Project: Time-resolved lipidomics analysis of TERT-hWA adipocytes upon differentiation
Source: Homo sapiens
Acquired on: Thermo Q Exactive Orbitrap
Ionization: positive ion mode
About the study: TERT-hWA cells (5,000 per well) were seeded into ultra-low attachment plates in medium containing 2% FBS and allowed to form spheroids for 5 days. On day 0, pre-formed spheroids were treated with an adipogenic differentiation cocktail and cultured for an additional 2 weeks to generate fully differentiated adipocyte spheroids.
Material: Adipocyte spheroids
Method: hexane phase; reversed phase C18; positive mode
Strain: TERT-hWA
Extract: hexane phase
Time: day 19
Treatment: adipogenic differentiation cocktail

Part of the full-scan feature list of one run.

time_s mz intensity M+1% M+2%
1979 618.8395 3.2e4 - -
1979 384.8576 3.1e4 - -
1979 696.8471 2.9e4 - -
1979 686.8268 2.7e4 - -
1979 448.8273 2.6e4 - -
1979 277.1764 2.5e4 - -
1979 516.8152 2.1e4 - -
1979 584.8025 2.0e4 - -
1979 341.9339 1.8e4 - -
1979 714.7801 1.7e4 - -
1979 562.8198 1.6e4 - -
1979 371.8856 1.4e4 - -
1979 698.7937 1.3e4 - -
1979 326.9686 9.8e3 - -
1979 718.7790 9.7e3 - -
1979 257.1748 8.4e3 - -
1982 560.8729 6.3e4 - -
1982 414.8778 4.9e4 - -
1982 482.8652 4.1e4 - -
1982 510.8165 4.0e4 - -
1982 550.8523 3.9e4 - -
1982 358.8548 3.3e4 - -
1982 316.8700 3.3e4 - -
1982 508.8587 2.9e4 - -
1982 578.8048 2.9e4 - -
1982 702.8055 2.4e4 - -
1982 380.8395 2.4e4 - -
1982 646.7936 2.2e4 - -
1982 312.8520 2.0e4 - -
1982 494.8316 2.0e4 - -
1982 770.7929 1.8e4 - -
1982 838.7800 1.5e4 - -
1982 398.8916 1.4e4 - -
1982 454.9136 1.2e4 - -
1982 450.8233 1.2e4 - -
1982 522.9015 9.9e3 - -
1982 760.7701 9.4e3 - -
1985 492.8855 7.4e4 - -
1985 442.8282 6.1e4 - -
1985 566.8306 4.0e4 - -
1985 634.8187 2.8e4 - -
1985 426.8433 2.5e4 - -
1985 538.8793 2.1e4 - -
1985 488.8209 1.4e4 - -
1985 692.7832 1.4e4 - -
1985 624.7960 1.2e4 - -
1985 650.7907 1.2e4 - -
1985 458.8020 1.1e4 - -
1985 386.9258 1.1e4 - -
1985 330.9039 1.0e4 - -
1985 528.8573 9.6e3 - -
1985 304.0252 9.4e3 - -
1985 266.2122 8.0e3 - -
1987 374.8402 7.7e4 - -
1987 278.9017 6.5e4 - -
1987 346.8895 5.9e4 17 18
1987 420.8342 1.9e4 - -
1987 582.8031 1.8e4 - -
1987 556.8075 1.7e4 - -
1987 606.8668 1.4e4 - -
1987 640.7758 1.3e4 - -
1987 680.8108 1.3e4 - -
1987 448.7850 1.2e4 - -
1987 262.9164 1.2e4 - -
1987 318.9384 1.1e4 - -
1987 360.8517 1.1e4 - -
1987 308.8484 1.0e4 - -
1987 432.8002 1.0e4 - -
1987 708.7629 9.9e3 - -
1987 309.8547 8.8e3 - -
1987 254.1761 8.3e3 - -
1990 402.9036 3.7e4 27 -
1990 352.8464 3.3e4 - -
1990 470.8922 2.8e4 - -
1990 572.7878 2.2e4 - -
1990 544.8358 1.9e4 - -
1990 516.7729 1.3e4 - -
1990 390.8142 1.1e4 - -
1990 386.7959 1.1e4 - -
1990 436.8552 1.0e4 - -
1990 404.8487 9.8e3 - -
1990 472.7956 9.7e3 - -
1990 366.8084 7.9e3 - -
1990 500.7888 7.8e3 - -
1993 476.8484 2.6e4 - -
1993 612.8230 1.4e4 - -
1993 280.8988 1.2e4 - -
1993 285.8913 1.1e4 - -
1993 690.8304 9.6e3 - -
1993 562.7615 7.7e3 - -
1993 764.7753 7.7e3 - -
1996 270.9717 3.2e4 - -
1996 330.8636 2.7e4 - -
1996 578.7448 1.3e4 - -
1996 696.7880 1.3e4 - -
1996 482.8037 1.2e4 - -
1996 546.7544 1.0e4 - -
1996 535.3372 9.6e3 - -
1996 328.2132 9.1e3 - -
1996 279.9025 8.5e3 - -
1996 384.8327 8.2e3 - -
1996 364.8625 8.0e3 - -
1996 624.7320 7.7e3 - -
1996 296.0466 7.3e3 - -
1998 408.8606 1.7e4 - -
1998 634.7582 1.1e4 - -
1998 702.7460 9.7e3 - -
1998 267.2324 8.5e3 - -
1998 394.9737 8.3e3 - -
2004 334.9157 3.2e4 - -
2004 326.9864 1.8e4 - -
2004 300.0250 1.4e4 - -
2004 251.9408 1.0e4 - -
2004 368.8660 9.9e3 - -
2007 381.8996 1.7e4 - -
2007 258.9301 1.2e4 - -
2007 414.8173 1.1e4 - -
2007 420.9013 9.6e3 - -
2009 400.9302 1.3e4 - -
2009 315.2732 8.1e3 - -
2009 302.9220 6.6e3 - -
2012 307.9549 1.5e4 - -
2012 322.9343 6.9e3 - -
2015 464.8757 9.5e3 - -
2015 341.9785 9.1e3 - -
2015 281.0093 6.2e3 - -
2018 609.3812 1.0e4 - -
2018 554.7958 1.0e4 - -
2018 341.9053 9.3e3 - -
2018 500.7266 9.0e3 - -
2018 370.8189 8.5e3 - -
2018 376.2341 8.2e3 - -
2020 403.8328 1.3e4 - -
2020 311.9739 8.1e3 - -
2020 365.8857 7.4e3 - -
2020 538.8184 7.4e3 - -
2023 690.7712 7.9e3 - -
2023 420.2612 6.8e3 - -
2023 313.8710 6.7e3 - -
2026 436.8788 1.5e4 - -
2026 463.8909 1.1e4 - -
2026 354.9373 1.0e4 - -
2026 270.2071 1.0e4 - -
2026 447.2842 9.6e3 - -
2026 484.8952 8.2e3 - -
2026 268.1920 7.5e3 - -
2026 271.1159 7.4e3 - -
2026 329.3251 6.8e3 - -
2028 376.8212 1.2e4 - -
2028 341.8620 9.1e3 - -
2028 298.0641 8.3e3 - -
2028 371.8658 8.2e3 - -
2028 472.9224 8.0e3 - -
2028 406.8991 7.6e3 - -
2028 275.1183 7.3e3 - -
2031 351.9871 7.9e3 - -
2031 406.2455 7.9e3 - -
2031 384.2966 7.8e3 - -
2034 496.7703 1.1e4 - -
2034 606.8057 9.1e3 - -
2034 520.3333 7.8e3 - -
2034 380.2652 7.6e3 - -
2037 525.8651 8.3e3 - -
2037 287.2224 6.7e3 - -
2037 320.9742 6.6e3 - -
2039 348.9203 1.2e4 - -
2039 622.7840 1.1e4 - -
2039 499.3156 1.1e4 - -
2039 584.7002 1.1e4 - -
2039 328.2341 1.0e4 - -
2039 347.8996 9.0e3 - -
2039 394.3542 6.9e3 - -
2042 265.1808 1.0e4 - -
2042 305.9939 1.0e4 - -
2042 394.8317 7.9e3 - -
2042 298.2232 7.3e3 - -
2045 410.9513 1.1e4 - -
2045 438.3803 8.2e3 - -
2048 374.2548 9.7e3 - -
2048 390.2498 9.3e3 - -
2048 316.1759 8.8e3 - -
2048 296.8746 8.7e3 - -
2050 491.8122 9.9e3 - -
2050 436.7587 8.6e3 - -
2050 313.8707 7.4e3 - -
2053 346.2596 8.7e3 - -
2053 696.7890 8.2e3 - -
2053 254.1759 7.3e3 - -
2056 257.9332 9.9e3 - -
2056 433.8205 9.1e3 - -
2056 408.9774 8.0e3 - -
2056 282.2433 7.2e3 - -
2058 370.9156 1.2e4 - -
2058 616.8273 9.0e3 - -
2058 306.2644 8.7e3 - -
2061 322.2594 1.1e4 - -
2061 396.8697 8.8e3 - -
2061 302.2696 8.8e3 - -
2064 416.8150 1.1e4 - -
2064 298.2020 9.0e3 - -
2064 432.8802 8.7e3 - -
2064 392.2658 8.6e3 - -
2067 499.3151 1.0e4 - -
2067 268.1997 8.6e3 - -
2069 344.2439 9.9e3 - -
2072 543.8434 8.5e3 - -
2072 271.1159 7.8e3 - -
2072 266.2121 7.6e3 - -
2080 406.2452 8.6e3 - -
2080 638.7569 8.1e3 - -
2083 582.7430 9.9e3 - -
2083 565.8557 8.2e3 - -
2088 476.3077 9.3e3 - -
2088 298.2467 8.2e3 - -
